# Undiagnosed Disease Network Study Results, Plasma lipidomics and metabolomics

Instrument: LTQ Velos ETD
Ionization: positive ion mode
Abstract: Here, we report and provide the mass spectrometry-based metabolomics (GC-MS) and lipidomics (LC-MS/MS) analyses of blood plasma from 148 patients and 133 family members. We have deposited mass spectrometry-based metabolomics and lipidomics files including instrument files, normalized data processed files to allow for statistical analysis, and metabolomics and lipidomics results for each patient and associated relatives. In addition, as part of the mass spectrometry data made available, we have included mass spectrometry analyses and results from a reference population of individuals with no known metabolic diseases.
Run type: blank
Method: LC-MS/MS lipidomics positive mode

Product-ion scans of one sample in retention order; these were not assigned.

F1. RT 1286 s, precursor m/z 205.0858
118.080,3|145.180,2|146.998,3|149.028,100|161.011,2|163.146,11|164.128,11|170.164,2|177.194,3|187.134,5

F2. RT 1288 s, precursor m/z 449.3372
176.027,11|307.025,12|309.088,17|330.973,12|333.914,11|353.413,26|364.020,23|365.048,15|367.147,34|375.186,17|389.269,44|390.240,22|391.151,34|404.275,16|413.287,20|431.253,100|432.286,55|433.044,38

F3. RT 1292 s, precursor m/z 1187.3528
700.702,42|705.396,37|838.304,24|867.358,29|873.700,34|989.193,26|1028.806,25|1046.237,26|1048.885,43|1057.670,25|1103.710,86|1124.724,34|1128.267,41|1144.233,23|1170.106,100|1170.989,78|1176.744,37|1179.648,22

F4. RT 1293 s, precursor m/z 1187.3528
686.663,27|721.573,29|935.845,30|1000.249,22|1066.509,34|1069.689,22|1102.286,100|1105.556,73|1111.150,23|1125.593,42|1127.618,22|1144.371,28|1149.728,34|1157.100,26|1164.180,23|1169.311,37|1170.336,29|1171.142,60

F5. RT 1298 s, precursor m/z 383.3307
135.060,6|157.132,10|159.102,7|163.143,7|247.226,14|253.229,12|257.158,11|271.281,7|301.192,35|309.223,9|323.181,19|324.089,8|326.108,8|327.127,88|328.021,14|341.323,7|365.246,100|366.330,8

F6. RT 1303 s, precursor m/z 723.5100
559.220,14|560.266,12|605.464,12|617.703,20|619.148,14|625.489,21|636.917,17|637.907,68|638.992,46|641.336,22|642.107,22|660.552,12|662.977,33|664.316,57|665.309,40|666.090,12|705.485,75|706.432,100

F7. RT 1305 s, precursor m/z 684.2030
149.045,36|167.056,6|207.033,6|221.085,47|223.064,7|225.043,36|239.095,19|266.999,7|281.051,19|285.010,22|299.062,18|341.018,97|355.070,76|359.029,100|400.985,17|418.996,7|429.089,46|475.004,9

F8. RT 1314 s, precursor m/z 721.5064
464.374,20|465.362,12|505.496,14|625.271,17|636.349,58|637.148,13|638.951,54|645.473,13|660.974,52|661.819,31|662.670,38|663.466,100|685.688,18|686.623,13|694.668,14|702.648,18|703.718,40|704.523,25

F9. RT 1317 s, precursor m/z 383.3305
157.173,13|163.151,15|175.211,8|213.090,6|239.201,11|243.201,6|247.246,14|271.221,12|301.152,32|309.251,7|323.297,23|324.255,9|325.284,12|327.036,75|328.091,10|364.800,8|365.402,100|366.371,11

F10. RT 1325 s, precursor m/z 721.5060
464.409,23|465.385,17|525.493,22|529.377,14|604.491,28|633.644,17|634.820,39|636.166,45|637.252,24|639.461,41|647.772,14|660.815,14|661.536,63|663.529,100|669.834,15|676.805,22|703.646,77|704.464,20

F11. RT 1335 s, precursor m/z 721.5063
293.133,28|465.519,33|548.401,32|563.363,31|578.943,28|621.366,34|634.602,36|636.329,100|637.110,65|653.481,62|661.109,92|661.742,48|663.426,83|675.580,35|677.578,48|702.687,42|703.849,77|704.729,67

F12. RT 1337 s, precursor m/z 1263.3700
358.372,38|635.674,31|765.776,23|863.750,42|1064.785,27|1119.372,32|1156.094,51|1174.725,59|1178.141,100|1178.787,80|1181.762,26|1203.203,31|1205.639,69|1219.504,30|1245.130,73|1245.942,67|1246.789,45|1254.445,42

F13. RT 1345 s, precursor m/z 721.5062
465.286,15|466.653,17|493.406,15|589.741,20|597.545,19|619.505,16|636.248,100|637.240,24|639.156,50|640.129,18|649.629,15|661.494,69|663.431,70|675.625,57|676.654,15|702.771,56|703.636,59|704.619,23

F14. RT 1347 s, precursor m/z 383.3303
157.122,12|163.025,17|175.058,7|197.080,7|211.224,8|239.198,7|247.149,15|253.232,10|295.159,10|299.097,7|301.150,33|309.133,15|323.227,20|324.234,8|325.265,16|327.098,80|365.263,100|366.393,13

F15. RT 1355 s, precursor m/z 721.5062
495.753,11|571.353,11|603.695,16|607.678,13|615.699,12|636.135,100|637.025,25|638.734,13|639.577,37|654.050,14|660.847,39|662.817,14|663.563,40|677.279,12|694.724,17|702.553,30|703.615,56|704.479,23

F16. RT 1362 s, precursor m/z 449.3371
275.302,12|304.992,10|307.315,11|343.204,7|361.192,12|364.769,36|367.097,24|375.392,8|389.390,27|391.164,27|391.982,18|393.337,11|403.296,8|405.170,9|408.275,16|431.256,100|432.265,24|433.143,18

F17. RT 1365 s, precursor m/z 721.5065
465.438,14|555.278,12|587.364,17|597.458,12|606.192,12|634.990,21|636.254,61|637.108,24|639.262,39|659.346,20|661.450,48|663.368,100|664.090,13|677.159,25|694.542,20|702.730,21|703.610,81|704.454,23

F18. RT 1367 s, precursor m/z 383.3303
137.118,6|157.158,13|163.087,14|175.031,12|177.095,11|191.053,7|247.234,17|271.154,10|295.014,10|301.095,55|323.177,16|324.223,9|325.171,17|327.147,53|337.280,6|341.049,6|365.301,100|366.159,9

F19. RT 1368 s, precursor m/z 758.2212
147.066,12|149.045,71|167.056,14|184.073,11|221.085,53|225.043,38|239.095,22|281.051,100|285.010,17|299.062,98|326.966,10|341.018,71|344.976,21|355.070,53|359.028,75|415.036,70|429.089,20|475.004,9

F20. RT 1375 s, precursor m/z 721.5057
371.230,14|511.490,14|579.108,17|604.695,14|633.463,16|636.308,100|636.977,20|639.173,29|640.085,18|647.535,15|661.441,29|662.254,16|663.572,65|664.252,20|702.869,36|703.655,65|704.687,30|712.973,14

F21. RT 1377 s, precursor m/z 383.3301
157.172,7|163.187,16|181.216,7|247.272,16|251.109,7|253.203,10|271.335,6|295.127,6|298.064,8|301.316,56|308.992,10|323.239,36|325.233,12|327.169,47|328.099,8|365.297,100|366.307,13|383.328,96

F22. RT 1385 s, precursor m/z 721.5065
283.250,20|523.552,15|592.719,18|604.506,23|620.815,18|636.036,66|636.984,31|639.192,34|640.131,27|661.211,68|662.004,25|663.316,74|664.173,15|677.507,18|685.442,23|702.555,30|703.540,100|704.397,44

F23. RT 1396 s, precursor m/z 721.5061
469.748,16|589.482,18|607.409,21|609.342,15|624.493,15|633.437,16|634.887,17|636.511,61|637.121,36|639.250,56|657.905,21|661.526,78|662.659,23|663.479,100|685.515,16|694.709,31|702.821,44|703.653,87

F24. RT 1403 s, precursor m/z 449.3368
211.065,11|309.265,15|333.052,14|362.324,13|363.751,56|367.130,20|380.852,11|385.810,12|387.889,10|389.223,45|390.171,22|391.201,49|403.217,14|413.207,19|421.449,12|431.247,100|432.397,52|433.121,19

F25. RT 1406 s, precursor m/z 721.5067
387.244,14|449.263,11|597.540,19|617.318,19|623.444,10|634.500,12|636.210,59|636.893,10|639.347,29|661.306,54|662.465,22|663.498,48|674.532,12|677.560,15|685.490,10|702.687,32|703.737,100|704.494,41

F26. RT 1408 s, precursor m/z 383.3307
157.092,11|163.138,10|175.132,7|211.179,9|225.221,10|243.266,7|253.209,9|267.315,7|271.242,8|301.346,51|309.248,7|323.237,20|324.393,8|325.304,12|327.140,30|328.264,8|365.334,100|366.245,12

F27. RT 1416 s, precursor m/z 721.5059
449.364,25|451.275,22|465.388,16|603.455,14|634.383,28|636.174,100|637.057,43|639.330,43|653.223,22|654.045,15|661.563,63|663.494,96|677.246,21|685.723,17|694.720,14|702.635,44|703.440,100|704.433,31

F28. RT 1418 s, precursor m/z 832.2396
149.045,33|167.055,6|221.085,48|225.043,20|239.095,22|266.999,8|281.051,41|285.010,26|299.062,41|326.965,5|341.018,20|344.976,9|355.070,100|359.029,24|400.985,11|415.037,24|418.993,4|429.087,6

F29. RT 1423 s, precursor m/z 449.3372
239.265,11|295.290,14|331.350,12|332.957,15|335.220,14|346.294,12|361.311,18|363.983,51|364.974,37|367.201,22|381.011,11|389.237,67|391.218,45|413.320,19|421.324,18|431.353,100|432.301,23|433.208,20

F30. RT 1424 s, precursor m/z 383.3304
157.125,8|163.105,10|175.133,6|191.189,5|225.270,6|247.177,10|251.172,7|253.206,7|297.955,8|299.007,9|301.123,55|309.159,5|323.262,14|325.138,15|327.156,38|355.275,7|365.279,100|366.288,8

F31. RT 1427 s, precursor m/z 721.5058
578.057,27|597.595,23|634.923,20|636.404,88|639.237,83|654.334,22|660.743,21|661.747,48|662.908,28|663.562,92|664.326,34|674.763,22|677.159,23|685.551,60|686.624,20|702.752,100|703.760,80|704.554,40

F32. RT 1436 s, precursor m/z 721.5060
411.495,15|579.227,14|597.503,21|608.773,14|617.136,40|627.791,15|635.332,16|636.407,84|639.286,41|640.078,26|661.521,59|662.143,26|663.430,59|677.163,24|678.177,15|702.736,36|703.637,100|704.615,36

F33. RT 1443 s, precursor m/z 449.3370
347.383,15|361.156,19|364.049,48|365.077,23|367.060,16|368.012,14|381.069,14|389.280,86|390.180,34|391.221,65|392.138,20|403.475,17|407.271,14|413.431,44|419.282,16|431.416,100|432.446,47|433.480,15

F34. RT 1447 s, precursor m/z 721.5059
533.530,10|608.471,11|632.488,12|636.421,72|639.151,11|639.940,11|650.879,12|660.830,17|661.557,55|662.530,17|663.427,31|677.444,10|685.618,21|694.823,14|702.685,37|703.640,100|704.260,19|704.896,24

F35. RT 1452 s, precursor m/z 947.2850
668.994,16|801.581,18|806.743,33|843.003,23|861.368,29|862.537,78|865.276,93|885.870,20|886.822,31|887.678,82|888.638,27|889.745,21|901.724,15|910.453,18|911.837,51|928.782,100|929.767,79|930.622,17

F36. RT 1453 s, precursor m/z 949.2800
659.504,33|763.603,46|805.774,29|813.464,31|844.215,40|863.657,40|864.558,44|866.692,79|888.493,100|889.601,74|890.940,55|891.724,58|905.529,35|912.755,31|913.875,35|931.064,69|931.881,64|940.737,44

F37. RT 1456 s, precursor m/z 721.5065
451.457,3|580.257,4|633.387,4|634.571,4|636.055,10|636.991,6|637.682,3|639.800,8|660.583,3|661.374,11|662.091,4|663.086,7|663.718,6|685.588,5|702.552,12|703.593,32|704.552,10|721.514,100

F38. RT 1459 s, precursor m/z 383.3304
157.119,7|163.190,18|175.157,5|239.263,7|247.167,20|253.267,6|257.301,5|271.273,6|285.267,7|295.218,9|296.216,6|301.249,45|309.277,8|323.241,12|325.258,7|327.066,19|365.290,100|366.379,10

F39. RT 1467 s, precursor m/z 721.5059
245.039,4|397.271,5|465.319,3|562.355,3|574.383,3|594.700,5|636.208,17|637.101,3|638.983,4|639.775,4|658.888,4|661.461,13|662.438,8|663.436,18|686.863,4|702.620,19|703.732,24|721.497,100

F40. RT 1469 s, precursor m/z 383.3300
109.107,8|137.106,7|157.184,9|229.202,6|247.246,17|253.229,10|271.250,7|281.238,8|295.151,7|296.095,6|301.244,84|303.284,6|309.292,8|323.143,26|324.182,8|325.181,17|327.094,44|365.272,100

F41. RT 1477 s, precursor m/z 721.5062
397.215,42|547.466,13|550.928,13|576.521,11|581.413,11|594.430,14|595.424,13|603.325,15|633.609,14|636.422,70|639.004,39|653.553,10|659.109,12|661.275,25|663.428,63|702.706,28|703.702,100|704.699,25

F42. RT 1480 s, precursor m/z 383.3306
156.942,12|163.143,14|175.161,8|197.166,6|239.173,6|251.073,9|253.260,16|257.257,6|285.337,9|287.269,8|295.246,12|301.166,77|323.237,31|324.261,16|327.146,32|365.253,100|366.344,15|383.326,98

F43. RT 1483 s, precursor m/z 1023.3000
457.471,27|635.849,20|654.498,21|695.756,19|805.845,26|867.698,23|906.878,26|909.319,36|935.017,19|936.231,22|938.567,48|963.294,64|964.942,24|965.917,32|985.937,20|987.859,23|994.796,42|1005.854,100

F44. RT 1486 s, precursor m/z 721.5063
387.106,13|397.276,11|479.307,12|574.744,12|582.147,13|593.579,13|594.521,15|636.226,42|637.136,32|639.492,50|659.301,16|661.340,54|662.925,17|663.589,50|685.742,27|702.964,54|703.722,100|704.583,14

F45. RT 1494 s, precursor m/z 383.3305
157.126,9|163.204,8|239.285,6|247.247,9|251.264,5|253.314,5|267.188,6|281.228,6|295.300,5|298.059,5|301.306,57|309.279,6|323.227,23|325.189,13|327.054,19|341.194,5|365.342,100|366.283,11

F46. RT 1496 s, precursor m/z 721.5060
93.929,48|128.953,91|149.878,48|156.802,48|169.045,46|271.054,53|308.886,54|352.034,52|376.299,49|468.887,46|469.236,65|523.256,53|531.514,58|575.542,50|577.531,100|580.775,60|703.540,80|711.030,51

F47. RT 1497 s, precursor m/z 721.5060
576.527,11|577.546,49|594.500,11|635.186,23|636.415,40|637.208,18|639.142,30|640.242,13|661.465,36|662.859,15|663.613,100|675.520,14|677.610,30|685.632,13|686.448,10|702.643,50|703.563,94|704.441,32

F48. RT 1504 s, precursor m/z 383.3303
109.129,6|157.123,8|163.180,10|171.137,7|175.107,9|189.138,6|213.128,10|239.235,11|247.123,15|295.036,7|301.140,83|309.152,12|323.149,34|324.354,6|325.214,21|326.999,26|365.285,100|366.192,19

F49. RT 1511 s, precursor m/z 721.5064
370.896,8|397.207,16|454.513,11|577.676,8|595.343,11|604.573,9|617.308,7|635.766,9|636.536,57|638.831,7|639.782,15|661.244,24|662.849,14|663.585,28|665.737,7|702.640,69|703.646,100|704.669,14

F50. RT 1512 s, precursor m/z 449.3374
273.167,12|284.985,21|306.999,11|309.185,14|347.278,9|363.947,36|364.952,22|367.115,28|389.065,48|390.145,14|391.135,48|392.020,10|407.276,15|413.288,23|431.308,100|432.188,26|433.143,34|438.303,11

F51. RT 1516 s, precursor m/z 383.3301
157.187,10|163.109,12|175.158,10|201.161,7|239.220,8|247.225,13|253.248,10|271.181,8|301.176,77|305.322,8|309.240,11|315.183,7|323.133,26|324.266,8|325.326,19|327.062,20|365.310,100|366.318,14

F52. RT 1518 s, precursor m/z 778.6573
693.389,2|731.634,6|743.604,100|760.649,14|761.614,42|762.713,4|778.653,17

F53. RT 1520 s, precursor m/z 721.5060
120.896,3|128.954,5|158.023,3|200.041,3|215.764,3|288.337,3|347.292,3|397.274,100|445.732,3|467.116,3|499.127,3|507.709,3|575.557,3|583.463,3|596.966,3|702.537,3

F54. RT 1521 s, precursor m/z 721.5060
397.245,100|398.241,3|454.434,2|469.518,2|595.319,3|604.411,3|616.140,2|636.285,11|637.109,3|639.187,3|660.728,3|661.556,5|663.347,12|664.261,3|702.739,13|703.699,19|704.661,4

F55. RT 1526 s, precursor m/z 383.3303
157.151,12|163.153,8|175.202,8|211.178,8|229.150,8|239.136,12|247.281,10|299.267,8|301.299,72|309.245,9|323.183,16|324.202,11|325.247,21|327.166,22|337.202,9|339.395,8|365.331,100|366.296,11

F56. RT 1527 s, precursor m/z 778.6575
128.954,12|162.073,11|179.132,9|209.013,19|221.048,54|225.005,19|227.021,16|237.042,100|239.059,81|253.038,69|255.053,26|271.048,31|317.926,10|398.390,10|448.534,11|658.463,16|705.672,10|776.204,10

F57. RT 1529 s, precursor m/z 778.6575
731.550,7|743.536,100|744.292,2|760.580,12|761.533,42|762.327,3|763.241,2

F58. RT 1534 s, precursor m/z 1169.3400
805.638,23|881.381,23|1015.679,23|1025.265,20|1032.808,20|1051.724,25|1084.460,78|1087.284,28|1101.757,20|1109.278,88|1110.045,35|1111.036,38|1111.646,36|1112.695,26|1121.068,20|1122.921,20|1151.096,52|1152.046,100

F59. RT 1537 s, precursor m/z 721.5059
397.304,100|443.226,11|595.396,70|606.512,12|619.469,11|636.245,46|639.261,22|653.257,13|660.849,13|661.542,22|662.862,14|663.581,40|664.483,12|685.511,11|702.680,71|703.674,66|704.635,26|705.597,13

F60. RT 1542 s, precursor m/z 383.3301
157.165,9|163.161,11|175.221,8|239.193,11|247.299,9|253.265,11|257.305,7|267.207,8|271.270,9|295.250,16|301.194,94|309.150,7|323.232,23|325.241,19|327.149,24|341.195,7|365.265,100|366.248,9

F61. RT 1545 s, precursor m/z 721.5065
397.332,100|465.054,13|533.338,13|594.599,14|595.459,66|633.713,22|636.347,59|639.222,29|640.151,16|647.754,13|661.709,34|663.446,86|664.484,13|683.339,13|685.392,27|702.758,36|703.683,92|704.668,22

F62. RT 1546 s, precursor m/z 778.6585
128.953,15|209.013,21|221.049,51|225.004,18|227.022,23|237.043,100|239.059,82|243.018,16|253.037,68|255.053,42|263.764,12|271.048,38|411.057,11|441.170,14|481.381,11|491.340,14|507.439,15|582.752,13

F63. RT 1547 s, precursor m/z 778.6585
507.545,3|693.574,2|731.736,6|742.857,7|743.705,100|760.868,18|761.649,41|762.551,4|763.480,2

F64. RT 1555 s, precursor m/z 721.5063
357.211,12|397.340,65|433.514,9|595.466,100|596.416,10|615.447,9|635.067,10|636.288,29|637.195,19|638.558,8|639.595,20|661.288,18|662.101,14|663.421,40|677.453,13|702.844,47|703.714,54|704.700,25

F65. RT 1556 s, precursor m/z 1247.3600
761.133,13|987.634,10|1060.891,12|1070.950,19|1101.313,19|1144.911,16|1159.139,10|1161.073,11|1162.221,43|1162.971,12|1186.630,12|1187.802,12|1189.959,11|1200.811,10|1203.747,12|1208.730,9|1229.044,100|1230.040,39

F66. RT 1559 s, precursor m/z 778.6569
146.022,14|166.033,13|201.037,15|209.014,14|214.011,14|221.048,43|227.023,27|237.043,99|239.059,100|243.017,16|253.038,81|255.056,26|256.052,15|271.048,52|397.358,13|507.441,36|535.474,22|718.864,17

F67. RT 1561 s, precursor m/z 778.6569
507.467,6|521.523,3|535.537,3|693.627,2|731.604,8|743.643,100|761.450,55|762.376,5|763.424,3

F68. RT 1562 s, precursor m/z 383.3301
95.131,5|123.114,5|163.205,8|175.114,5|219.173,6|227.227,6|239.170,5|247.169,14|253.130,8|271.170,5|281.184,5|295.134,7|301.276,49|323.130,19|325.199,19|327.072,17|341.383,5|365.269,100

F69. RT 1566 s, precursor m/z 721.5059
397.325,13|469.177,10|577.092,4|595.314,100|596.388,10|635.571,6|636.441,7|637.196,4|639.677,6|653.251,5|660.797,7|661.656,9|662.587,3|663.531,14|664.244,4|702.824,14|703.731,18|704.526,6

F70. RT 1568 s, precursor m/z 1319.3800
1163.388,20|1165.852,35|1201.063,24|1232.450,20|1234.023,34|1234.864,63|1236.861,21|1237.940,52|1239.731,23|1245.042,23|1257.341,27|1259.026,31|1259.919,75|1260.706,25|1283.892,33|1289.365,21|1301.140,100|1302.176,79

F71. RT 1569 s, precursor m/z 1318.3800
1065.057,33|1155.754,34|1202.574,33|1207.516,35|1222.724,31|1231.537,28|1233.712,53|1255.576,37|1256.468,32|1258.455,63|1259.386,68|1260.488,37|1272.437,72|1276.403,43|1281.957,55|1299.764,100|1300.456,61|1301.394,57

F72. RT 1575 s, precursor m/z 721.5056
343.193,5|397.385,18|469.322,6|595.354,100|596.498,7|605.394,6|636.182,24|637.314,7|639.033,7|640.186,5|661.460,25|662.561,7|663.579,16|685.643,5|702.652,16|703.626,35|704.708,8|712.891,5

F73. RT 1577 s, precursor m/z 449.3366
266.167,10|290.838,13|319.391,15|361.801,9|364.270,22|365.124,10|367.183,40|368.064,10|373.160,10|375.171,11|380.930,24|389.284,71|390.116,9|391.155,44|392.097,10|413.339,8|431.408,100|432.436,31

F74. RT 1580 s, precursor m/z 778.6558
479.462,3|493.490,4|507.429,42|519.416,4|521.474,11|533.524,3|535.486,15|547.560,5|731.658,7|743.567,100|760.602,14|761.584,51|762.919,2|763.830,2|778.658,11
